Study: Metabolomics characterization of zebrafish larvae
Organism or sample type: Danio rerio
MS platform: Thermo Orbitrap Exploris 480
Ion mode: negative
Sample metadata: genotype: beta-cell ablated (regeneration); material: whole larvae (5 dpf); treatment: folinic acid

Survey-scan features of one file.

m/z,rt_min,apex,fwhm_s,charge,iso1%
115.004,2.25,2.3e5,5,-,-
440.211,2.25,2.0e5,6,-,-
317.212,2.25,1.9e5,9,-,-
350.161,2.25,1.9e5,7,-,-
307.192,2.25,1.9e5,6,-,-
241.108,2.25,1.8e5,8,-,-
399.006,2.25,1.8e5,5,-,-
91.022,2.25,1.7e5,3,-,-
132.827,2.25,1.7e5,4,-,-
621.401,2.25,1.6e5,7,1,49
403.066,2.25,1.3e5,6,-,-
392.211,2.25,1.3e5,8,-,-
339.181,2.25,1.3e5,5,-,-
237.150,2.25,1.2e5,9,-,-
369.192,2.25,9.3e4,8,-,-
327.181,2.25,9.0e4,19,-,-
91.004,2.25,8.3e4,33,-,-
132.823,2.25,8.2e4,5,-,-
257.155,2.25,8.0e4,4,-,-
299.186,2.25,8.0e4,11,-,-
390.240,2.25,7.7e4,3,-,-
94.005,2.25,7.4e4,31,-,-
183.139,2.25,5.1e4,3,-,-
158.061,2.26,5.3e5,10,-,-
216.562,2.26,4.6e5,5,2,17
197.097,2.26,4.1e5,5,1,19
227.165,2.26,3.6e5,10,-,-
279.160,2.26,3.5e5,8,-,-
236.096,2.26,3.2e5,7,-,-
293.049,2.26,2.9e5,5,-,-
324.254,2.26,2.7e5,15,-,-
193.087,2.26,2.6e5,8,-,-
297.171,2.26,2.5e5,9,-,-
221.082,2.26,2.4e5,5,-,-
295.155,2.26,2.3e5,5,-,-
307.155,2.26,2.0e5,5,-,-
447.064,2.26,1.7e5,9,1,37
177.092,2.26,1.6e5,6,-,-
359.166,2.26,1.5e5,9,-,-
149.010,2.26,1.4e5,12,-,-
210.150,2.26,1.2e5,3,-,-
213.092,2.26,1.2e5,3,-,-
247.134,2.26,1.1e5,7,-,-
345.032,2.26,1.1e5,3,-,-
289.181,2.26,1.1e5,15,-,-
623.416,2.26,9.7e4,7,-,-
613.303,2.26,8.4e4,5,-,-
599.288,2.26,8.2e4,3,-,-
382.188,2.26,6.5e4,3,-,-
161.022,2.26,5.6e4,7,-,-
233.155,2.27,4.3e5,7,-,-
224.027,2.27,4.3e5,12,-,-
211.134,2.27,3.7e5,6,-,-
290.050,2.27,3.7e5,5,-,-
225.025,2.27,3.4e5,5,-,-
388.180,2.27,3.3e5,7,1,31
269.176,2.27,2.4e5,11,-,-
191.108,2.27,2.0e5,17,-,-
129.019,2.27,1.8e5,7,-,-
356.085,2.27,1.1e5,4,-,-
285.171,2.27,8.4e4,14,-,-
528.070,2.27,8.0e4,4,-,-
158.939,2.27,5.4e4,3,-,-
234.081,2.29,3.3e5,8,-,-
282.066,2.29,3.0e5,5,-,-
198.122,2.29,1.9e5,5,-,-
153.128,2.29,1.5e5,6,-,-
386.176,2.29,1.4e5,5,-,-
220.088,2.29,1.4e5,5,-,-
266.071,2.29,1.1e5,5,-,-
285.065,2.29,9.9e4,5,-,-
372.166,2.29,9.8e4,5,-,-
480.244,2.29,9.0e4,4,-,-
152.035,2.29,8.9e4,3,-,-
302.088,2.29,7.9e4,5,-,-
131.035,2.29,6.6e4,7,-,-
311.150,2.29,5.3e4,10,-,-
151.113,2.30,1.7e5,6,-,-
138.020,2.30,1.6e5,4,-,-
616.277,2.30,1.3e5,7,-,-
315.058,2.30,1.1e5,6,-,-
179.071,2.30,1.1e5,5,-,-
80.002,2.30,9.5e4,3,-,-
352.177,2.30,7.9e4,4,-,-
292.122,2.31,4.9e5,6,1,14
110.976,2.31,2.8e5,5,-,-
166.040,2.31,2.1e5,10,-,-
257.212,2.31,1.3e5,8,-,-
97.612,2.31,1.3e5,3,-,-
162.914,2.31,7.9e4,6,-,-
219.175,2.31,5.7e4,9,-,-
373.045,2.32,5.5e5,6,1,28
211.098,2.32,4.3e5,10,1,13
347.996,2.32,4.0e5,5,-,-
403.234,2.32,3.8e5,9,1,27
173.495,2.32,3.5e5,5,-,-
332.038,2.32,2.5e5,5,-,-
253.087,2.32,2.5e5,12,-,-
316.122,2.32,1.9e5,5,-,-
209.118,2.32,1.7e5,4,-,-
454.051,2.32,1.6e5,5,-,-
315.012,2.32,1.6e5,5,-,-
195.103,2.32,1.5e5,6,-,-
206.155,2.32,1.4e5,5,-,-
221.118,2.32,1.3e5,5,-,-
554.203,2.32,1.2e5,7,-,-
415.234,2.32,1.2e5,7,-,-
248.166,2.32,1.2e5,4,-,-
268.040,2.32,1.1e5,5,-,-
179.108,2.32,1.0e5,5,-,-
315.254,2.32,9.6e4,10,-,-
251.071,2.32,8.8e4,5,-,-
313.166,2.32,8.7e4,11,-,-
340.099,2.32,8.2e4,4,-,-
205.160,2.32,8.2e4,9,-,-
466.229,2.32,7.5e4,4,-,-
360.148,2.32,7.5e4,3,-,-
324.181,2.32,7.2e4,6,-,-
149.994,2.32,7.2e4,18,-,-
312.190,2.32,7.0e4,7,-,-
252.160,2.32,6.8e4,6,-,-
390.196,2.32,6.6e4,7,-,-
333.207,2.32,6.2e4,12,-,-
357.280,2.32,6.0e4,10,-,-
167.108,2.32,5.9e4,7,-,-
170.090,2.32,5.3e4,4,-,-
241.145,2.33,5.6e5,8,1,13
428.184,2.33,4.1e5,6,1,26
199.134,2.33,2.3e5,12,-,-
448.174,2.33,2.3e5,4,-,-
431.184,2.33,1.5e5,5,-,-
483.273,2.33,1.1e5,4,-,-
299.223,2.33,1.1e5,6,-,-
280.122,2.33,1.1e5,7,-,-
196.134,2.33,1.0e5,3,-,-
504.307,2.33,8.6e4,5,-,-
190.949,2.33,7.5e4,10,-,-
149.024,2.33,7.1e4,10,-,-
235.098,2.33,5.6e4,7,-,-
393.134,2.33,5.5e4,3,-,-
320.190,2.33,5.2e4,5,-,-
182.046,2.34,1.7e5,5,-,-
155.071,2.34,1.1e5,14,-,-
188.952,2.34,9.7e4,9,-,-
226.145,2.34,9.6e4,3,-,-
158.993,2.34,7.8e4,6,-,-
243.087,2.34,5.1e4,5,-,-
852.482,2.35,4.3e5,7,1,64
755.608,2.35,2.9e5,11,-,-
243.197,2.35,2.6e5,5,-,-
97.612,2.35,1.8e5,5,-,-
336.149,2.35,1.5e5,7,-,-
330.138,2.35,1.4e5,6,-,-
754.604,2.35,1.3e5,10,-,-
401.218,2.35,1.3e5,10,-,-
475.234,2.35,1.0e5,5,-,-
97.724,2.35,9.8e4,6,-,-
452.213,2.35,8.8e4,7,-,-
243.124,2.35,7.8e4,12,-,-
313.148,2.35,7.5e4,10,-,-
395.244,2.35,6.1e4,5,-,-
169.087,2.36,4.3e5,7,-,-
328.043,2.36,4.0e5,5,-,-
249.088,2.36,3.5e5,5,-,-
300.055,2.36,3.5e5,5,-,-
263.023,2.36,1.9e5,5,-,-
252.088,2.36,1.2e5,5,-,-
162.056,2.36,8.5e4,6,-,-
112.988,2.36,6.5e4,20,-,-
284.151,2.36,6.4e4,3,-,-
783.631,2.36,6.2e4,8,-,-
338.164,2.36,5.8e4,4,-,-
220.065,2.38,4.5e5,8,1,8
444.188,2.38,4.0e5,5,1,24
192.067,2.38,4.0e5,5,-,-
268.155,2.38,9.4e4,5,-,-
332.117,2.38,7.0e4,4,-,-
217.145,2.38,6.7e4,4,-,-
221.028,2.38,6.0e4,3,-,-
203.056,2.38,5.3e4,7,-,-
180.067,2.39,6.1e5,5,1,11
756.611,2.39,5.8e5,10,-,-
215.020,2.39,4.5e5,11,-,-
208.047,2.39,3.8e5,5,-,-
225.062,2.39,3.7e5,5,-,-
178.051,2.39,2.7e5,7,-,-
216.031,2.39,2.5e5,5,-,-
854.493,2.39,2.2e5,6,-,-
187.134,2.39,1.9e5,5,-,-
249.023,2.39,1.8e5,6,-,-
784.634,2.39,1.1e5,10,-,-
270.252,2.39,1.1e5,10,-,-
334.133,2.39,1.1e5,11,-,-
186.544,2.39,7.1e4,3,-,-
746.506,2.39,6.8e4,5,-,-
374.164,2.39,6.5e4,11,-,-
386.164,2.39,6.5e4,6,-,-
306.174,2.39,6.0e4,7,-,-
97.836,2.39,5.9e4,4,-,-
327.254,2.39,5.9e4,6,-,-
160.043,2.39,5.3e4,3,-,-
156.060,2.39,5.2e4,4,-,-
116.929,2.40,6.0e5,3,-,-
255.160,2.40,3.1e5,8,1,16
211.046,2.40,1.8e5,5,-,-
301.023,2.40,1.3e5,4,-,-
380.033,2.40,1.2e5,5,1,31
771.518,2.40,1.2e5,8,-,-
287.045,2.40,1.0e5,5,-,-
420.115,2.40,9.8e4,5,-,-
253.075,2.40,8.8e4,5,-,-
173.025,2.40,8.5e4,4,-,-
136.017,2.40,5.4e4,5,-,-
121.030,2.41,4.8e5,6,-,-
144.045,2.41,3.5e5,5,-,-
285.207,2.41,3.4e5,8,1,15
306.138,2.41,2.9e5,7,1,16
225.008,2.41,2.0e5,5,-,-
397.187,2.41,1.5e5,5,-,-
719.465,2.41,1.5e5,11,1,45
444.276,2.41,1.5e5,8,-,-
795.518,2.41,1.4e5,10,1,32
387.202,2.41,1.3e5,7,-,-
400.144,2.41,1.1e5,7,-,-
378.195,2.41,9.7e4,7,-,-
678.297,2.41,8.1e4,9,-,-
283.155,2.41,7.1e4,13,-,-
135.043,2.41,6.5e4,20,-,-
832.608,2.41,6.2e4,7,-,-
182.119,2.41,6.2e4,3,-,-
269.249,2.42,5.6e5,15,-,-
294.138,2.42,5.2e5,5,1,14
503.208,2.42,3.1e5,5,1,31
318.022,2.42,2.8e5,5,-,-
417.228,2.42,2.5e5,5,1,19
150.002,2.42,2.3e5,5,-,-
307.264,2.42,2.0e5,14,1,26
300.026,2.42,1.9e5,5,-,-
364.180,2.42,1.9e5,7,-,-
164.035,2.42,1.4e5,5,-,-
354.059,2.42,1.4e5,4,-,-
830.498,2.42,1.2e5,8,1,48
745.502,2.42,8.7e4,9,-,-
561.380,2.42,6.3e4,5,-,-
438.198,2.42,6.2e4,3,-,-
210.552,2.42,6.1e4,5,-,-
426.216,2.42,5.8e4,5,-,-
127.001,2.43,5.9e5,5,-,-
375.202,2.43,5.8e5,6,1,23
308.154,2.43,5.5e5,7,1,16
154.991,2.43,3.7e5,5,-,-
231.008,2.43,2.2e5,5,-,-
223.076,2.43,1.2e5,3,-,-
229.181,2.43,1.0e5,7,-,-
489.192,2.43,7.6e4,7,-,-
240.045,2.43,7.0e4,4,-,-
639.411,2.43,6.8e4,3,-,-
318.174,2.43,5.8e4,6,-,-
146.025,2.44,4.0e5,5,-,-
133.992,2.44,3.0e5,5,-,-
156.988,2.44,1.4e5,5,-,-
209.082,2.44,8.9e4,3,-,-
327.959,2.44,8.6e4,3,-,-
395.207,2.44,8.4e4,5,-,-
772.521,2.44,6.1e4,7,-,-
91.030,2.44,5.9e4,7,-,-
297.153,2.44,5.2e4,10,-,-
281.060,2.46,2.3e5,5,-,-
129.092,2.46,1.3e5,2,-,-
279.042,2.46,1.3e5,3,-,-
206.155,2.46,1.2e5,5,-,-
444.081,2.46,1.1e5,4,-,-
257.103,2.46,7.7e4,9,-,-
311.071,2.47,4.7e5,4,-,-
214.029,2.47,4.5e5,5,-,-
151.025,2.47,3.2e5,5,-,-
498.290,2.47,1.9e5,5,1,42
362.164,2.47,1.9e5,5,-,-
250.959,2.47,1.6e5,4,-,-
425.182,2.47,1.5e5,6,-,-
281.097,2.47,1.4e5,4,-,-
422.076,2.47,1.3e5,4,-,-
201.113,2.47,1.1e5,8,-,-
396.275,2.47,8.4e4,6,-,-
373.187,2.47,8.1e4,14,-,-
199.035,2.47,7.9e4,7,-,-
284.035,2.47,7.8e4,9,-,-
156.895,2.47,6.1e4,7,-,-
199.044,2.47,5.6e4,6,-,-
409.236,2.47,5.6e4,4,-,-
407.274,2.48,2.5e5,6,1,31
771.631,2.48,1.9e5,12,-,-
433.290,2.48,1.8e5,4,1,34
780.482,2.48,1.7e5,6,1,48
118.043,2.48,1.7e5,7,-,-
272.060,2.48,1.7e5,5,-,-
198.042,2.48,1.6e5,7,-,-
363.992,2.48,1.4e5,7,-,-
343.213,2.48,1.1e5,7,-,-
365.164,2.48,1.0e5,5,-,-
270.207,2.48,7.8e4,5,-,-
376.180,2.48,6.5e4,7,-,-
521.218,2.48,5.6e4,6,-,-
132.900,2.48,5.2e4,9,-,-
290.107,2.49,5.6e5,8,1,14
152.033,2.49,4.8e5,7,-,-
215.165,2.49,2.0e5,5,-,-
255.081,2.49,1.8e5,8,-,-
160.893,2.49,6.1e4,16,-,-
295.228,2.49,5.4e4,22,-,-
152.030,2.50,3.6e5,7,-,-
92.051,2.50,1.9e5,6,-,-
770.626,2.50,9.6e4,11,-,-
198.034,2.50,9.4e4,5,-,-
254.096,2.50,8.2e4,6,-,-
152.002,2.50,8.1e4,3,-,-
287.223,2.50,6.8e4,8,-,-
485.069,2.50,6.0e4,11,-,-
772.633,2.51,3.1e5,11,-,-
173.118,2.51,2.4e5,5,-,-
211.055,2.51,1.6e5,6,-,-
505.187,2.51,1.3e5,7,-,-
97.947,2.51,1.2e5,3,-,-
360.148,2.51,1.0e5,5,-,-
790.502,2.51,9.4e4,7,-,-
211.098,2.52,3.7e5,4,-,-
435.305,2.52,3.1e5,8,1,33
168.103,2.52,2.7e5,4,-,-
271.192,2.52,2.3e5,4,-,-
302.070,2.52,1.8e5,5,-,-
288.127,2.52,1.1e5,3,-,-
317.160,2.52,8.6e4,6,-,-
230.983,2.52,8.3e4,6,-,-
89.612,2.52,7.6e4,5,-,-
304.159,2.52,6.4e4,5,-,-
243.079,2.52,6.0e4,9,-,-
368.175,2.52,5.4e4,7,-,-
75.009,2.52,5.3e4,26,-,-
820.513,2.53,2.9e5,11,-,-
362.172,2.53,2.8e5,5,1,25
356.074,2.53,2.3e5,5,-,-
97.948,2.53,1.6e5,4,-,-
408.178,2.53,1.1e5,6,-,-
98.059,2.53,8.3e4,6,-,-
259.155,2.53,7.3e4,5,-,-
322.978,2.53,7.3e4,5,-,-
253.026,2.53,5.8e4,5,-,-
306.102,2.53,5.7e4,8,-,-
162.982,2.53,5.7e4,20,-,-
267.081,2.54,2.0e5,3,-,-
329.176,2.54,7.8e4,5,-,-
400.920,2.54,5.3e4,4,-,-
292.122,2.56,2.6e5,10,-,-
161.489,2.56,1.1e5,5,-,-
221.039,2.56,1.1e5,5,-,-
159.894,2.56,7.1e4,20,-,-
206.049,2.57,5.9e5,5,1,10
262.076,2.57,4.4e5,6,1,8
120.057,2.57,2.7e5,4,-,-
269.082,2.57,2.4e5,5,-,-
132.868,2.57,1.1e5,6,-,-
163.076,2.57,1.0e5,5,-,-
510.068,2.57,9.4e4,3,-,-
221.800,2.57,8.2e4,7,-,-
256.192,2.57,7.9e4,3,-,-
225.796,2.57,7.6e4,6,-,-
258.992,2.57,7.3e4,5,-,-
329.197,2.57,6.7e4,5,-,-
667.088,2.57,6.6e4,17,-,-
313.148,2.57,6.2e4,11,-,-
127.897,2.57,6.0e4,6,-,-
237.150,2.57,5.8e4,3,-,-
309.171,2.58,4.6e5,5,-,-
238.076,2.58,2.0e5,5,-,-
870.521,2.58,1.9e5,9,-,-
209.045,2.58,1.6e5,5,-,-
223.798,2.58,1.4e5,7,-,-
372.276,2.58,1.3e5,9,-,-
273.008,2.58,1.3e5,5,-,-
101.061,2.58,7.2e4,3,-,-
398.076,2.59,5.1e5,4,1,11
117.019,2.59,2.5e5,2,-,-
397.187,2.59,1.8e5,5,1,32
821.516,2.59,1.4e5,11,-,-
240.059,2.59,1.3e5,9,-,-
396.061,2.59,9.0e4,3,-,-
273.065,2.59,6.8e4,3,-,-
297.047,2.59,6.5e4,7,-,-
304.117,2.59,6.3e4,5,-,-
446.201,2.59,6.2e4,5,-,-
831.502,2.59,5.8e4,6,-,-
236.105,2.59,5.2e4,8,-,-
122.976,2.60,1.2e5,13,-,-
178.033,2.60,1.1e5,7,-,-
203.544,2.60,6.4e4,4,-,-
867.539,2.60,6.2e4,9,-,-
295.264,2.60,5.8e4,16,-,-
409.190,2.60,5.5e4,4,-,-
188.952,2.60,5.2e4,18,-,-
379.015,2.61,6.1e5,4,1,20
